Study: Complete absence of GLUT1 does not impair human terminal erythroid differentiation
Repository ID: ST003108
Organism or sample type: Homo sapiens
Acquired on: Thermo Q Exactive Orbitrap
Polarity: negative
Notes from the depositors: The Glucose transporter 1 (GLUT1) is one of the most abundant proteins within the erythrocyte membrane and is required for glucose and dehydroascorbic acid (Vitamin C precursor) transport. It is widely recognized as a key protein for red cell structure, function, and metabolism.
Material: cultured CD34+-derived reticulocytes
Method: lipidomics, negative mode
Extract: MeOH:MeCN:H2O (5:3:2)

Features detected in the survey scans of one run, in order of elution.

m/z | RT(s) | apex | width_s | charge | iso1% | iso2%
158.892 | 37 | 4.8e4 | 38 | - | - | -
265.181 | 37 | 3.2e4 | 5 | - | - | -
237.871 | 37 | 1.2e4 | 9 | - | - | -
201.940 | 37 | 1.2e4 | 19 | - | - | -
182.949 | 37 | 1.1e4 | 4 | - | - | -
202.903 | 38 | 3.5e4 | 42 | - | - | -
291.160 | 38 | 2.2e4 | 8 | - | - | -
278.149 | 38 | 1.6e4 | 4 | - | - | -
202.939 | 38 | 1.3e4 | 14 | - | - | -
243.160 | 38 | 1.2e4 | 5 | - | - | -
237.103 | 38 | 1.6e4 | 2 | - | - | -
295.155 | 38 | 1.3e4 | 2 | - | - | -
893.156 | 38 | 1.0e4 | 4 | - | - | -
332.953 | 38 | 9.1e3 | 2 | - | - | -
209.154 | 38 | 2.1e4 | 8 | - | - | -
139.050 | 39 | 2.0e4 | 51 | - | - | -
160.097 | 39 | 1.1e4 | 5 | - | - | -
198.124 | 39 | 1.1e4 | 5 | - | - | -
201.904 | 39 | 3.1e4 | 45 | - | - | -
246.101 | 39 | 1.3e4 | 6 | - | - | -
211.001 | 39 | 1.0e4 | 6 | - | - | -
306.961 | 40 | 9.9e3 | 4 | - | - | -
325.166 | 40 | 1.8e4 | 4 | - | - | -
237.103 | 40 | 1.5e4 | 3 | - | - | -
141.055 | 40 | 1.2e4 | 11 | - | - | -
209.118 | 40 | 1.0e4 | 5 | - | - | -
189.103 | 40 | 1.0e4 | 5 | - | - | -
312.973 | 40 | 2.5e4 | 5 | - | - | -
241.155 | 40 | 1.3e4 | 26 | - | - | -
268.983 | 41 | 8.9e4 | 5 | - | - | -
238.156 | 41 | 1.3e4 | 45 | - | - | -
195.138 | 41 | 1.3e4 | 19 | - | - | -
281.176 | 41 | 1.2e4 | 2 | - | - | -
237.135 | 41 | 1.0e4 | 4 | - | - | -
218.958 | 41 | 9.5e3 | 3 | - | - | -
156.056 | 41 | 8.7e3 | 2 | - | - | -
225.110 | 42 | 3.5e4 | 4 | - | - | -
200.903 | 42 | 2.0e4 | 33 | - | - | -
225.149 | 42 | 1.5e4 | 60 | - | - | -
241.085 | 42 | 1.3e4 | 2 | - | - | -
